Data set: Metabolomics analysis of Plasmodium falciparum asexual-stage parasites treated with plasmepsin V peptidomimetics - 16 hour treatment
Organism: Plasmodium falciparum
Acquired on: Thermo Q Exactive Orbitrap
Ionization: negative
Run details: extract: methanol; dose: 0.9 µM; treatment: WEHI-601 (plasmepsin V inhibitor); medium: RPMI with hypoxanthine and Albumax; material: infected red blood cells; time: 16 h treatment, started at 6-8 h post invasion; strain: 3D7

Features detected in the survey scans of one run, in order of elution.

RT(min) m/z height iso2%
23.53 282.870 5.0e4 -
23.55 168.961 1.1e5 -
23.69 94.993 8.4e4 -
24.00 131.083 1.3e5 -
24.00 195.087 1.1e5 -
24.05 271.082 5.6e4 -
24.07 309.030 5.4e4 -
24.08 303.030 1.0e5 -
24.08 295.034 9.1e4 -
24.08 385.163 5.8e4 -
24.10 347.216 4.4e4 -
24.46 94.993 7.7e4 -
24.68 94.993 8.8e4 -
25.17 96.960 4.5e4 -
25.60 94.993 7.8e4 -
26.15 94.993 6.1e4 -
26.27 94.993 6.0e4 -
26.40 208.929 5.4e4 -
26.49 238.908 2.2e5 -
26.52 148.962 1.3e5 -
26.57 266.872 8.1e4 -
26.59 222.930 1.1e5 -
26.68 134.961 1.1e5 -
26.70 229.888 2.1e5 -
26.70 258.882 4.4e4 -
26.73 221.899 5.6e4 -
26.75 290.867 1.1e5 -
26.80 291.869 5.6e4 -
26.95 249.884 1.6e5 -
26.95 338.838 4.7e4 -
26.97 299.858 1.2e5 -
27.00 332.843 7.6e4 -
27.02 241.895 6.5e4 -
27.06 382.817 6.2e4 -
27.11 352.840 4.8e4 -
27.14 282.870 1.1e5 -
27.14 260.881 4.7e4 -
27.16 232.896 2.2e5 -
27.16 208.916 5.3e4 -
27.18 294.878 4.7e4 -
